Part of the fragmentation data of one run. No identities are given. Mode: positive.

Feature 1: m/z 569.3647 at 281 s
```
556.3801 ... 4
555.3881 ... 9
552.3629 ... 5
551.3523 ... 8
470.2612 ... 11
456.3138 ... 8
441.3225 ... 4
440.3228 ... 23
389.7664 ... 5
355.2373 ... 6
342.2031 ... 12
341.2552 ... 7
341.2214 ... 4
328.2209 ... 8
327.2374 ... 9
243.1536 ... 4
242.1492 ... 17
230.1569 ... 14
229.1544 ... 100
229.1173 ... 41
228.1724 ... 8
225.1224 ... 4
214.1543 ... 5
201.1224 ... 36
183.1485 ... 4
131.1168 ... 4
129.1026 ... 9
86.0967 ... 4
```

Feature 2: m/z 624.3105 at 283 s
```
624.3101 ... 9
622.2477 ... 4
622.0320 ... 10
586.8364 ... 4
569.2766 ... 4
561.5776 ... 4
530.2034 ... 8
529.1977 ... 4
513.2502 ... 4
398.2156 ... 4
328.1884 ... 8
249.1107 ... 11
248.1128 ... 22
247.1102 ... 100
229.1467 ... 4
215.1372 ... 7
214.1577 ... 4
213.1593 ... 12
212.0910 ... 3
201.1227 ... 6
199.1044 ... 5
187.1441 ... 9
185.1646 ... 20
120.0796 ... 13
104.0511 ... 6
102.0726 ... 4
86.0971 ... 6
84.0454 ... 4
```

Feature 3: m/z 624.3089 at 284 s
```
622.3749 ... 12
622.0330 ... 36
621.5983 ... 8
618.3137 ... 9
614.8170 ... 10
596.9973 ... 9
596.6932 ... 8
573.3470 ... 9
565.0743 ... 8
558.2949 ... 8
549.7823 ... 8
548.8416 ... 9
501.7865 ... 12
500.2521 ... 11
463.6704 ... 10
402.2437 ... 9
378.2403 ... 8
263.1380 ... 10
248.1115 ... 19
247.1125 ... 100
245.1282 ... 12
215.1355 ... 9
213.1573 ... 11
187.1449 ... 14
185.0882 ... 9
184.0737 ... 10
159.0926 ... 14
120.0800 ... 10
```

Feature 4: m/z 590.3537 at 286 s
```
509.2714 ... 32
492.2532 ... 17
481.2871 ... 9
443.2621 ... 17
442.2642 ... 69
441.2689 ... 27
440.2869 ... 13
412.2408 ... 10
349.1495 ... 12
343.2025 ... 22
342.2005 ... 91
341.2153 ... 19
325.1860 ... 27
298.1735 ... 22
297.1860 ... 12
280.1660 ... 11
231.1705 ... 15
230.1194 ... 17
229.1188 ... 100
228.1310 ... 24
212.1033 ... 42
202.1228 ... 10
202.0794 ... 22
201.1225 ... 44
185.1618 ... 11
120.0787 ... 18
118.0832 ... 11
86.0957 ... 19
```

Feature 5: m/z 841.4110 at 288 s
```
841.4091 ... 100
839.4374 ... 9
833.4072 ... 4
832.8932 ... 5
797.8875 ... 9
797.3876 ... 19
796.9014 ... 15
790.3746 ... 5
773.3497 ... 4
745.3865 ... 5
704.8563 ... 5
704.3619 ... 8
703.8434 ... 5
677.2933 ... 5
616.3433 ... 7
460.2404 ... 5
449.2188 ... 5
448.2137 ... 14
381.1747 ... 4
349.1510 ... 27
347.1562 ... 9
331.1368 ... 4
321.1569 ... 5
276.1198 ... 12
258.1072 ... 6
201.0873 ... 4
136.0747 ... 4
120.0819 ... 12
```

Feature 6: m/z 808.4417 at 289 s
```
808.4390 ... 14
806.4036 ... 6
805.9415 ... 6
804.4825 ... 8
799.6428 ... 6
783.6835 ... 7
757.6470 ... 6
717.8622 ... 7
710.3828 ... 6
699.4155 ... 6
694.8736 ... 10
694.3636 ... 11
693.8741 ... 9
645.3211 ... 16
644.8298 ... 16
630.8374 ... 6
588.3237 ... 6
575.1949 ... 6
568.7621 ... 7
474.1197 ... 7
445.1818 ... 6
279.1343 ... 8
231.1575 ... 7
230.1620 ... 21
229.1540 ... 100
130.0582 ... 6
129.1007 ... 7
86.0962 ... 6
```

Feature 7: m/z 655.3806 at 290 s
```
622.3575 ... 23
572.3272 ... 34
571.3245 ... 100
555.3514 ... 20
554.2888 ... 18
509.2692 ... 40
473.2675 ... 28
472.2519 ... 50
458.2320 ... 32
444.2620 ... 36
443.2731 ... 34
442.2619 ... 60
441.2846 ... 16
440.2856 ... 24
425.2332 ... 25
424.2563 ... 19
359.1747 ... 89
341.2137 ... 23
325.1869 ... 26
246.0887 ... 57
231.1654 ... 35
229.1522 ... 45
229.1154 ... 22
228.1341 ... 23
212.0975 ... 30
200.1420 ... 22
184.1055 ... 22
86.0950 ... 21
```

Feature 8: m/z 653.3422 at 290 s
```
650.3525 ... 19
572.3232 ... 33
571.3297 ... 82
555.3527 ... 22
543.3359 ... 26
526.3090 ... 19
509.2733 ... 18
485.2374 ... 29
473.2521 ... 16
472.2610 ... 93
458.2410 ... 29
443.2621 ... 17
442.2645 ... 100
440.2802 ... 29
427.2379 ... 17
425.2685 ... 16
425.2416 ... 21
374.1852 ... 16
373.1616 ... 20
372.1616 ... 37
360.1760 ... 19
359.1735 ... 69
341.2195 ... 36
325.1826 ... 39
229.1539 ... 88
227.1741 ... 20
212.1039 ... 50
201.1194 ... 17
```

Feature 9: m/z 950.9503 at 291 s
```
950.9489 ... 100
949.4313 ... 8
949.2475 ... 6
922.9913 ... 6
888.9626 ... 7
887.6431 ... 6
879.4728 ... 6
863.4094 ... 6
861.6415 ... 6
853.4041 ... 6
851.9412 ... 6
848.4346 ... 7
832.4376 ... 7
819.5114 ... 6
810.6301 ... 8
804.3452 ... 7
796.6324 ... 8
796.4851 ... 6
784.4250 ... 8
777.4031 ... 7
733.2952 ... 6
727.8895 ... 6
681.3210 ... 7
625.8203 ... 7
434.1951 ... 16
364.1533 ... 8
355.1491 ... 8
319.1192 ... 6
```

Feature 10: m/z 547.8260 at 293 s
```
535.2891 ... 7
531.5019 ... 6
497.3216 ... 6
496.3140 ... 12
486.2539 ... 7
468.2407 ... 6
467.2808 ... 7
441.2406 ... 8
411.2301 ... 6
408.0078 ... 7
370.2572 ... 6
355.2000 ... 8
343.1808 ... 8
342.2448 ... 7
333.7493 ... 6
331.9407 ... 7
314.2025 ... 7
307.1885 ... 7
297.1491 ... 6
245.1841 ... 7
230.1543 ... 15
229.1548 ... 100
229.1172 ... 6
182.0795 ... 6
173.1257 ... 10
159.0947 ... 14
154.1226 ... 6
145.0654 ... 6
```

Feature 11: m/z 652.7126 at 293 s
```
650.3185 ... 9
643.4938 ... 9
583.3773 ... 9
571.3256 ... 10
509.2739 ... 10
507.3082 ... 9
485.2422 ... 8
472.2643 ... 23
458.2425 ... 12
442.2645 ... 39
440.2820 ... 11
409.2335 ... 10
373.3284 ... 7
372.1564 ... 42
359.1738 ... 14
342.2652 ... 13
279.1672 ... 14
246.0886 ... 8
243.1324 ... 21
231.1743 ... 9
230.1517 ... 13
229.1528 ... 100
205.0839 ... 7
201.1233 ... 20
199.1779 ... 8
182.0823 ... 11
146.0931 ... 7
129.1011 ... 8
```

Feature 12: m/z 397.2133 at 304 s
```
361.1876 ... 6
342.2933 ... 4
331.2058 ... 5
323.1541 ... 5
289.0150 ... 9
276.0198 ... 5
272.1555 ... 7
266.0499 ... 6
263.1967 ... 5
261.0622 ... 6
255.0882 ... 8
238.0176 ... 6
227.1367 ... 6
221.1819 ... 4
220.1746 ... 14
219.1746 ... 100
203.1416 ... 18
187.0034 ... 6
185.0733 ... 7
176.9379 ... 6
136.0821 ... 5
132.1100 ... 9
130.1066 ... 6
130.0715 ... 6
121.0996 ... 5
119.0895 ... 5
99.0433 ... 7
87.0552 ... 11
```

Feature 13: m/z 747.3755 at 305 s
```
747.3727 ... 100
742.0355 ... 31
733.3163 ... 19
718.5124 ... 18
703.3655 ... 25
682.5258 ... 17
675.3594 ... 17
659.0325 ... 18
647.4835 ... 18
637.0015 ... 22
630.8424 ... 15
606.5471 ... 18
580.2577 ... 16
490.7743 ... 17
480.1906 ... 17
446.2823 ... 26
434.1787 ... 15
429.1772 ... 17
369.1927 ... 16
349.1435 ... 19
333.1244 ... 17
246.0972 ... 16
229.0656 ... 28
219.0940 ... 16
216.0932 ... 16
202.0812 ... 16
184.0760 ... 37
136.0748 ... 35
```

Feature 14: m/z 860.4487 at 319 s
```
860.4526 ... 28
852.9374 ... 21
852.4480 ... 29
851.9459 ... 75
851.4432 ... 39
778.9104 ... 27
778.4143 ... 73
777.9091 ... 74
708.3967 ... 12
671.3657 ... 12
670.8645 ... 24
670.3640 ... 28
614.3152 ... 24
613.8066 ... 14
607.3519 ... 16
605.3104 ... 17
604.8129 ... 18
557.2909 ... 11
548.7720 ... 10
494.2616 ... 61
476.2479 ... 18
382.1741 ... 15
381.1785 ... 100
363.1657 ... 38
329.1786 ... 25
267.1313 ... 30
228.1334 ... 10
216.0984 ... 34
```

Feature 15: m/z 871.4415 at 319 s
```
871.4351 ... 100
861.4548 ... 12
860.9526 ... 11
860.4384 ... 17
852.4372 ... 28
851.9683 ... 11
851.9213 ... 12
851.4685 ... 10
851.4206 ... 8
779.4233 ... 20
778.4247 ... 13
777.9105 ... 12
727.3864 ... 10
670.3812 ... 10
666.8120 ... 10
656.8057 ... 7
631.5914 ... 7
626.3542 ... 8
613.8144 ... 8
534.2703 ... 8
494.2615 ... 22
382.1773 ... 11
381.1766 ... 34
328.1941 ... 8
267.1476 ... 8
217.1114 ... 9
216.0973 ... 13
188.0992 ... 8
```

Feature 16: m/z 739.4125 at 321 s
```
733.3640 ... 10
713.3850 ... 10
696.1169 ... 13
690.9224 ... 12
689.3806 ... 15
678.3585 ... 10
673.3661 ... 15
608.8382 ... 13
576.3014 ... 21
564.2193 ... 10
557.7649 ... 10
552.8068 ... 14
533.9661 ... 11
528.2524 ... 13
513.2974 ... 10
495.7716 ... 18
487.3119 ... 11
390.7076 ... 10
374.2328 ... 17
356.2277 ... 13
261.1429 ... 56
243.1345 ... 100
197.1263 ... 14
157.0379 ... 11
132.1050 ... 16
120.0811 ... 17
116.0727 ... 12
102.0541 ... 15
```

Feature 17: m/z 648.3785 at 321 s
```
646.6279 ... 8
646.3475 ... 7
640.3738 ... 13
598.3569 ... 8
574.3400 ... 10
552.8303 ... 7
503.7498 ... 7
481.2702 ... 7
471.2518 ... 7
446.9616 ... 7
428.2574 ... 7
422.1067 ... 7
420.8970 ... 7
352.2763 ... 7
317.8815 ... 7
308.1096 ... 9
267.1418 ... 8
254.1056 ... 9
234.1232 ... 8
230.1630 ... 17
229.1829 ... 10
229.1522 ... 100
202.0780 ... 9
197.1672 ... 7
163.1457 ... 7
136.0771 ... 12
130.0653 ... 8
104.0516 ... 8
```

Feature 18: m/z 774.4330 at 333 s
```
772.6196 ... 21
761.4196 ... 13
760.4243 ... 19
716.8523 ... 10
708.8903 ... 10
695.3759 ... 10
657.3445 ... 12
647.3364 ... 13
645.3892 ... 10
588.3257 ... 16
587.8093 ... 18
487.3135 ... 13
484.2785 ... 15
435.2335 ... 12
433.2375 ... 10
424.2309 ... 9
390.2770 ... 15
385.2753 ... 13
374.2343 ... 28
371.1891 ... 10
368.2058 ... 9
356.2389 ... 18
261.1463 ... 28
243.1350 ... 100
242.1471 ... 13
211.0977 ... 10
184.0739 ... 57
86.0957 ... 20
```

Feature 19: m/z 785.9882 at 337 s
```
785.9897 ... 19
783.8948 ... 11
783.7577 ... 12
783.3832 ... 10
766.0904 ... 9
750.8282 ... 8
742.9669 ... 11
733.2348 ... 10
664.1375 ... 8
637.9916 ... 9
628.8578 ... 8
628.7385 ... 11
608.3590 ... 9
606.5651 ... 8
605.5465 ... 100
604.5271 ... 22
603.5280 ... 53
515.6544 ... 10
477.0975 ... 9
444.3322 ... 8
371.0992 ... 9
366.1451 ... 15
256.2347 ... 8
184.1386 ... 9
184.0717 ... 46
174.1320 ... 8
129.0997 ... 10
86.0938 ... 9
```

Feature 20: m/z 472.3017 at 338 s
```
472.2983 ... 100
470.2891 ... 8
470.1140 ... 6
415.2989 ... 7
397.2658 ... 7
394.9825 ... 7
389.2707 ... 8
388.2189 ... 6
367.1659 ... 6
360.9641 ... 7
357.0320 ... 6
330.1022 ... 8
282.2749 ... 6
261.1056 ... 7
233.1504 ... 7
229.1591 ... 6
227.1064 ... 7
213.0407 ... 7
201.1219 ... 6
193.1322 ... 8
193.0763 ... 7
173.0920 ... 6
160.0934 ... 9
153.0885 ... 13
130.0653 ... 10
125.0775 ... 7
119.0876 ... 9
99.0535 ... 8
```

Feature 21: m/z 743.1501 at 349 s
```
743.1434 ... 15
741.3677 ... 9
739.1516 ... 12
689.3906 ... 9
679.9796 ... 14
649.3501 ... 9
628.3406 ... 8
606.5532 ... 9
605.5490 ... 66
604.5275 ... 23
603.5298 ... 24
573.3506 ... 10
562.2326 ... 10
558.8213 ... 8
483.3971 ... 8
470.7675 ... 11
469.1196 ... 9
453.2577 ... 8
441.2077 ... 9
439.7173 ... 8
420.2396 ... 8
367.3073 ... 14
331.2068 ... 14
256.1041 ... 11
209.1347 ... 8
184.0724 ... 100
88.0408 ... 9
86.0948 ... 8
```

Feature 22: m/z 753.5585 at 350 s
```
749.9562 ... 5
749.6326 ... 6
735.5460 ... 7
615.5624 ... 6
613.5505 ... 21
612.5341 ... 6
611.5410 ... 16
607.5461 ... 6
600.0427 ... 6
453.7619 ... 5
393.2928 ... 7
392.2966 ... 17
390.2796 ... 10
389.3025 ... 15
364.2631 ... 11
363.2916 ... 11
362.2732 ... 19
361.2734 ... 100
337.2748 ... 12
316.1816 ... 6
185.1662 ... 5
175.1556 ... 5
159.0912 ... 13
157.0916 ... 5
151.0099 ... 5
100.9464 ... 7
95.0814 ... 5
84.0448 ... 10
```

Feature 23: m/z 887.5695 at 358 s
```
885.5536 ... 11
837.5118 ... 8
797.4023 ... 8
786.4808 ... 7
630.5528 ... 26
629.5499 ... 63
629.5039 ... 8
628.5333 ... 55
627.5345 ... 100
606.5519 ... 9
583.3162 ... 7
518.9564 ... 9
480.2966 ... 9
475.2867 ... 9
458.2756 ... 8
439.2131 ... 9
425.1701 ... 8
412.2405 ... 10
342.3077 ... 15
341.3044 ... 33
341.1438 ... 8
327.8881 ... 8
283.0229 ... 17
237.0903 ... 8
229.0571 ... 9
203.1823 ... 10
201.1266 ... 8
130.0612 ... 8
```

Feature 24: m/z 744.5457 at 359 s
```
742.9050 ... 8
742.7522 ... 4
742.6296 ... 8
742.5687 ... 8
742.3463 ... 5
741.3673 ... 4
736.4600 ... 3
731.4222 ... 3
713.7702 ... 3
710.6096 ... 4
710.3510 ... 3
699.3887 ... 5
695.3890 ... 3
670.3701 ... 3
638.0987 ... 3
606.5527 ... 20
605.5523 ... 47
604.5318 ... 12
603.5279 ... 24
581.3221 ... 3
541.7900 ... 4
465.3086 ... 3
456.7489 ... 5
308.2881 ... 5
283.1236 ... 4
185.0899 ... 3
184.0735 ... 100
125.0031 ... 3
```

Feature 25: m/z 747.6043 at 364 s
```
747.6028 ... 2
606.5558 ... 14
605.5527 ... 24
604.5464 ... 3
603.5292 ... 10
361.2699 ... 3
265.2547 ... 2
201.1668 ... 2
185.0763 ... 8
184.0737 ... 100
169.1411 ... 3
123.1165 ... 3
121.1075 ... 3
86.0984 ... 3
```

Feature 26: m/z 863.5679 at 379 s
```
860.6117 ... 10
830.5076 ... 8
828.8958 ... 8
822.4633 ... 8
812.4847 ... 7
775.4079 ... 8
749.3696 ... 7
605.5574 ... 11
604.5370 ... 37
603.5320 ... 100
601.5237 ... 20
548.8996 ... 8
548.2003 ... 7
520.5111 ... 24
409.2809 ... 7
389.3044 ... 7
387.2782 ... 7
353.1523 ... 8
311.2551 ... 8
293.1119 ... 12
285.1214 ... 7
265.2672 ... 7
265.2483 ... 7
264.2643 ... 20
183.1588 ... 7
136.0764 ... 8
111.1159 ... 7
83.0585 ... 7
```

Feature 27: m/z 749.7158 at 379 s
```
749.7217 ... 4
747.6096 ... 28
746.6040 ... 27
612.5383 ... 5
611.5396 ... 16
607.5569 ... 6
606.5484 ... 20
605.5500 ... 43
484.2768 ... 5
437.1893 ... 4
419.2311 ... 4
392.2914 ... 11
390.2734 ... 4
389.3056 ... 8
364.2557 ... 6
363.2846 ... 5
362.2774 ... 6
361.2744 ... 46
354.1335 ... 4
349.1939 ... 3
348.1909 ... 7
277.1539 ... 12
250.1634 ... 7
249.1598 ... 33
203.1796 ... 3
185.0774 ... 6
184.0733 ... 100
136.0742 ... 13
```

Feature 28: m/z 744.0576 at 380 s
```
742.1425 ... 3
741.4094 ... 3
726.8967 ... 3
726.3822 ... 4
725.9005 ... 5
669.3550 ... 4
606.5549 ... 19
605.5506 ... 82
604.5420 ... 16
603.5384 ... 35
518.2872 ... 4
499.2473 ... 4
482.3497 ... 4
437.1850 ... 3
425.1740 ... 3
384.1674 ... 6
383.1670 ... 6
315.1524 ... 3
314.1399 ... 5
308.2923 ... 3
277.1562 ... 6
258.1047 ... 3
249.1588 ... 7
243.1308 ... 4
242.1481 ... 3
185.0751 ... 4
184.0725 ... 100
86.0965 ... 4
```

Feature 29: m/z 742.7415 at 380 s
```
714.3615 ... 6
708.3190 ... 5
657.3593 ... 4
606.5467 ... 6
605.5523 ... 55
604.5433 ... 17
603.5292 ... 41
599.5326 ... 4
598.3260 ... 5
595.8218 ... 5
538.2582 ... 7
518.7886 ... 5
518.3126 ... 5
495.3161 ... 4
471.2858 ... 5
427.7490 ... 4
403.1893 ... 6
383.1685 ... 13
348.1940 ... 7
341.2211 ... 5
339.2864 ... 14
332.1622 ... 7
314.1575 ... 5
277.1571 ... 5
249.1579 ... 12
184.0741 ... 100
162.0959 ... 5
136.0750 ... 10
```

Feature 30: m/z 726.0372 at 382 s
```
726.0278 ... 5
724.5320 ... 6
589.5500 ... 4
587.5361 ... 35
585.5206 ... 17
584.5151 ... 6
540.3239 ... 5
466.3336 ... 4
462.2954 ... 4
416.1955 ... 6
393.2935 ... 8
392.2913 ... 34
391.2275 ... 4
390.2750 ... 15
367.1691 ... 5
364.2961 ... 7
364.2652 ... 6
363.2869 ... 22
361.2649 ... 7
349.1970 ... 6
339.2863 ... 44
338.2777 ... 16
337.2721 ... 100
307.2965 ... 6
277.1524 ... 8
249.1611 ... 9
184.0752 ... 14
86.0985 ... 4
```

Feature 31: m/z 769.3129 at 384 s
```
769.3159 ... 10
631.5473 ... 5
630.5402 ... 7
629.5436 ... 19
628.5336 ... 15
627.5299 ... 18
625.5266 ... 5
606.6149 ... 4
587.3615 ... 7
564.2888 ... 5
505.1364 ... 5
447.1358 ... 8
437.1887 ... 9
385.1706 ... 4
343.0941 ... 8
339.2874 ... 5
337.2716 ... 5
237.1082 ... 4
207.1039 ... 4
195.1005 ... 5
189.0787 ... 4
187.1421 ... 7
184.0725 ... 100
164.0090 ... 6
143.1227 ... 4
141.0704 ... 5
102.0595 ... 4
101.0669 ... 5
```

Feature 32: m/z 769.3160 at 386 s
```
766.5789 ... 9
725.8660 ... 11
700.6601 ... 8
635.3905 ... 7
631.5596 ... 16
630.5543 ... 28
629.5496 ... 38
628.5396 ... 28
627.5323 ... 38
626.5264 ... 21
625.5135 ... 12
589.5730 ... 8
511.2676 ... 8
482.3018 ... 8
447.1149 ... 8
437.1837 ... 20
395.2307 ... 10
379.2051 ... 7
361.2668 ... 22
341.3114 ... 12
299.1716 ... 10
272.1680 ... 8
245.2264 ... 7
243.1388 ... 8
235.1344 ... 11
215.1351 ... 13
187.1445 ... 12
184.0716 ... 100
```

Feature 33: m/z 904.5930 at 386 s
```
902.5249 ... 9
866.3578 ... 8
836.0535 ... 8
833.6851 ... 8
747.8049 ... 10
631.5526 ... 15
630.5516 ... 16
629.5507 ... 74
628.5289 ... 22
627.5332 ... 100
621.1818 ... 8
605.5488 ... 8
603.8157 ... 8
598.8549 ... 8
581.9929 ... 10
488.7691 ... 8
460.2503 ... 8
419.2252 ... 10
398.1855 ... 8
374.0907 ... 9
361.2747 ... 16
341.3029 ... 17
337.2691 ... 12
313.2682 ... 8
201.1400 ... 8
187.1474 ... 8
184.0782 ... 21
182.0762 ... 8
```

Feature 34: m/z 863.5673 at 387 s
```
858.4373 ... 6
715.2037 ... 7
675.5923 ... 10
642.2986 ... 6
606.5522 ... 7
605.5583 ... 12
604.5374 ... 20
603.5321 ... 100
602.5193 ... 7
601.5189 ... 11
550.0152 ... 6
521.5153 ... 17
520.5093 ... 19
500.2678 ... 16
451.2110 ... 7
412.2422 ... 6
406.1820 ... 7
341.3045 ... 7
337.2734 ... 18
265.2658 ... 13
264.2704 ... 6
236.2387 ... 6
197.1313 ... 7
184.0704 ... 14
151.0136 ... 8
137.1381 ... 7
115.0910 ... 7
101.0689 ... 7
```

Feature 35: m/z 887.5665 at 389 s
```
884.6074 ... 11
630.5528 ... 23
629.5481 ... 64
628.5370 ... 44
627.5329 ... 100
625.5269 ... 5
603.5324 ... 8
542.3215 ... 13
525.2728 ... 7
497.2193 ... 5
389.2289 ... 6
361.2780 ... 12
342.3026 ... 15
341.3024 ... 44
339.9312 ... 6
314.1575 ... 5
313.2856 ... 5
283.0200 ... 22
274.0934 ... 7
265.2658 ... 8
242.1496 ... 6
214.1550 ... 5
213.0433 ... 5
204.1802 ... 6
203.1772 ... 7
137.1344 ... 6
137.0565 ... 6
123.1226 ... 5
```

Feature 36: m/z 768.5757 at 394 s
```
766.5745 ... 9
766.5327 ... 9
766.4111 ... 8
743.7953 ... 5
709.4973 ... 6
642.3488 ... 5
631.5642 ... 9
630.5516 ... 7
629.5457 ... 17
628.5367 ... 26
627.5353 ... 43
625.5149 ... 8
620.3080 ... 5
580.5411 ... 6
579.5220 ... 6
564.7366 ... 5
393.1894 ... 5
389.3047 ... 5
388.2958 ... 5
339.2892 ... 5
292.1079 ... 5
281.1321 ... 5
267.2693 ... 6
193.0862 ... 6
185.0780 ... 12
184.1882 ... 5
184.0735 ... 100
176.1540 ... 5
```

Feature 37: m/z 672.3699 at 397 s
```
644.1512 ... 8
637.2729 ... 7
630.6220 ... 13
612.6067 ... 12
520.2816 ... 7
498.6907 ... 8
429.0989 ... 7
372.1590 ... 7
368.1817 ... 8
340.3208 ... 7
340.2902 ... 16
339.3526 ... 7
339.2906 ... 42
283.2807 ... 10
282.2776 ... 17
265.2713 ... 10
264.2669 ... 67
237.1040 ... 8
215.1371 ... 7
204.0825 ... 8
186.0766 ... 10
184.1718 ... 8
184.0730 ... 100
168.0614 ... 12
162.0736 ... 26
138.0539 ... 31
136.0780 ... 12
126.0494 ... 9
```

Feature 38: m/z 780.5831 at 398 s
```
747.4434 ... 15
639.5758 ... 28
637.5455 ... 18
606.5438 ... 11
437.1888 ... 15
418.3099 ... 13
393.3038 ... 21
392.2961 ... 31
391.3302 ... 14
390.3103 ... 23
389.3026 ... 100
388.2969 ... 11
387.2855 ... 93
385.2778 ... 14
367.3226 ... 10
366.1502 ... 21
363.2872 ... 33
362.2797 ... 12
361.2730 ... 54
339.2910 ... 16
338.2839 ... 11
337.2681 ... 25
330.2807 ... 17
307.3016 ... 24
185.1359 ... 14
184.0714 ... 48
133.1012 ... 18
97.1024 ... 13
```

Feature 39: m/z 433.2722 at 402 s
```
387.2598 ... 17
370.2374 ... 28
330.0434 ... 8
285.2418 ... 14
284.2412 ... 53
267.2139 ... 17
256.0043 ... 7
253.1700 ... 8
247.1268 ... 10
241.1952 ... 15
236.2322 ... 8
210.9567 ... 9
190.9589 ... 9
187.0234 ... 10
185.0857 ... 7
177.0854 ... 12
159.0232 ... 7
149.0219 ... 8
144.0125 ... 7
140.1410 ... 10
137.0012 ... 8
134.0714 ... 10
133.0649 ... 100
132.0141 ... 8
123.0786 ... 13
119.0860 ... 8
103.0514 ... 12
98.9833 ... 9
```

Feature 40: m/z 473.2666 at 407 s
```
449.2077 ... 4
434.2259 ... 6
433.2336 ... 100
431.1816 ... 2
415.2232 ... 10
377.1534 ... 4
339.0909 ... 3
321.8038 ... 3
313.2722 ... 17
308.9442 ... 3
286.1306 ... 4
252.2616 ... 4
228.1490 ... 4
215.9901 ... 3
195.1057 ... 3
184.0739 ... 3
183.0955 ... 3
140.0713 ... 4
129.1061 ... 3
91.0540 ... 4
```

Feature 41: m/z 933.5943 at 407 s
```
794.4646 ... 6
710.7701 ... 6
673.3186 ... 6
607.3174 ... 6
519.3235 ... 9
518.3229 ... 49
507.7627 ... 6
496.3669 ... 10
496.3328 ... 12
482.3071 ... 9
480.3128 ... 44
478.2997 ... 7
477.2918 ... 6
476.2736 ... 15
459.2530 ... 11
455.2953 ... 17
454.2918 ... 69
437.2831 ... 14
436.2770 ... 17
340.2870 ... 28
339.2882 ... 100
314.2814 ... 6
313.2756 ... 26
282.2839 ... 6
199.1806 ... 7
185.0852 ... 5
104.1064 ... 12
86.0974 ... 7
```

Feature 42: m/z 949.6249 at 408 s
```
605.6087 ... 2
519.3238 ... 3
518.3223 ... 11
498.3416 ... 6
497.3424 ... 30
496.3374 ... 100
478.3273 ... 2
184.0697 ... 2
104.1085 ... 5
```

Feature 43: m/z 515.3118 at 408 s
```
515.3104 ... 9
486.2807 ... 4
485.7760 ... 4
478.3276 ... 7
467.2025 ... 2
460.2522 ... 7
459.2465 ... 100
449.2036 ... 5
359.1725 ... 2
313.2736 ... 7
240.0986 ... 5
146.9815 ... 2
104.1086 ... 23
86.0890 ... 2
```

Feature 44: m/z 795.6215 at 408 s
```
656.5900 ... 4
655.5597 ... 3
654.5461 ... 3
653.5483 ... 2
650.8456 ... 2
607.5576 ... 16
606.5510 ... 31
605.5456 ... 3
519.3399 ... 2
518.3156 ... 5
498.3456 ... 6
497.3420 ... 32
496.3393 ... 100
478.3227 ... 7
459.2456 ... 4
445.2246 ... 2
352.2816 ... 4
340.2902 ... 4
339.2896 ... 6
301.1870 ... 2
267.2648 ... 2
265.2516 ... 3
233.1707 ... 2
185.0797 ... 3
184.0733 ... 79
104.1058 ... 16
```

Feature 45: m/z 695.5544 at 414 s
```
695.5508 ... 61
693.5676 ... 7
692.9248 ... 7
687.9983 ... 9
663.4718 ... 7
595.4492 ... 7
551.5156 ... 9
519.2142 ... 8
502.2943 ... 8
434.0819 ... 8
422.2113 ... 6
420.2559 ... 8
354.1638 ... 7
350.6554 ... 9
339.2862 ... 8
313.2887 ... 11
312.2878 ... 44
302.1903 ... 14
241.9473 ... 8
199.0158 ... 7
185.1660 ... 7
184.1682 ... 29
184.0733 ... 100
155.1076 ... 8
138.0630 ... 8
113.0555 ... 8
107.0803 ... 8
84.0449 ... 8
```

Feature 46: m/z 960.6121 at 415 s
```
483.3620 ... 7
482.3583 ... 16
482.3131 ... 6
481.3104 ... 31
480.3070 ... 100
463.3004 ... 7
462.2954 ... 19
419.2527 ... 4
340.2910 ... 6
339.2879 ... 38
308.2933 ... 3
216.0642 ... 3
```

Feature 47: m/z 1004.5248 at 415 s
```
998.5474 ... 6
965.1837 ... 7
964.8250 ... 7
928.4861 ... 6
910.1478 ... 7
867.1615 ... 6
866.7907 ... 10
756.5135 ... 5
701.2800 ... 6
530.3245 ... 10
524.3724 ... 14
524.2693 ... 12
523.3563 ... 50
522.3543 ... 83
513.2385 ... 14
505.3443 ... 6
502.3311 ... 7
483.3638 ... 7
482.3655 ... 11
481.3142 ... 26
480.3063 ... 100
440.3181 ... 11
414.1699 ... 23
339.2867 ... 15
286.2533 ... 7
284.1297 ... 6
283.1274 ... 31
260.0449 ... 6
```

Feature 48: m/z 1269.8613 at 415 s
```
795.6180 ... 5
794.6025 ... 5
791.5634 ... 7
790.6258 ... 7
790.5579 ... 17
789.6122 ... 15
788.6113 ... 37
788.5251 ... 6
770.6193 ... 4
606.5510 ... 14
605.5493 ... 24
603.5302 ... 9
523.3585 ... 9
522.3577 ... 6
506.3405 ... 4
505.3424 ... 3
504.3416 ... 4
483.3537 ... 11
482.3574 ... 37
482.3112 ... 5
481.3083 ... 35
480.3060 ... 100
463.3072 ... 4
462.2987 ... 23
339.2854 ... 15
265.2590 ... 4
233.2090 ... 5
184.0707 ... 8
```

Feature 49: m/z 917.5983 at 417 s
```
655.5611 ... 3
544.3376 ... 3
484.3637 ... 3
483.3605 ... 20
482.3589 ... 100
481.3108 ... 15
480.3085 ... 51
463.2978 ... 3
462.2975 ... 19
439.3011 ... 6
438.2959 ... 33
420.2999 ... 2
389.3068 ... 5
340.2928 ... 10
339.2876 ... 34
284.2908 ... 2
104.1067 ... 9
```

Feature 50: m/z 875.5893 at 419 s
```
873.5557 ... 4
872.7084 ... 3
830.7637 ... 4
758.0029 ... 4
617.5464 ... 4
601.5153 ... 4
555.2990 ... 3
545.3350 ... 8
544.3388 ... 11
522.3497 ... 6
507.7945 ... 3
502.3303 ... 9
481.3436 ... 4
480.3387 ... 6
440.3005 ... 4
439.3011 ... 30
438.2971 ... 100
421.2950 ... 3
420.2823 ... 11
364.2566 ... 4
302.3068 ... 5
284.2906 ... 15
267.2833 ... 3
266.2838 ... 5
198.0506 ... 6
184.0738 ... 57
105.1133 ... 3
85.0557 ... 3
```

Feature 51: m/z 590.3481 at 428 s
```
515.3138 ... 17
461.2965 ... 15
459.2097 ... 10
444.2926 ... 10
443.2911 ... 8
417.2876 ... 13
416.3003 ... 35
415.2963 ... 31
398.2698 ... 56
360.2844 ... 9
359.2797 ... 27
358.2762 ... 66
340.2617 ... 14
321.2309 ... 8
314.2660 ... 10
313.2712 ... 23
312.2729 ... 100
295.2439 ... 22
264.2664 ... 14
256.0902 ... 8
188.0379 ... 9
162.0277 ... 27
156.0754 ... 10
153.0644 ... 9
144.0092 ... 10
141.0517 ... 11
130.0482 ... 19
107.0897 ... 9
```

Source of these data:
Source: Homo sapiens
Instrument: maXis
Preparation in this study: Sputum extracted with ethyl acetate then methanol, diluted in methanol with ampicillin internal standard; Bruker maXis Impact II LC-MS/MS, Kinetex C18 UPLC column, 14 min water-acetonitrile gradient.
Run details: material: sputum; method: Bruker maXis Impact II, C18 reversed-phase LC-MS/MS; clinical group: cystic fibrosis; extract: ethyl acetate and methanol
Data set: Longitudinal CF Sputum Samples
Accession: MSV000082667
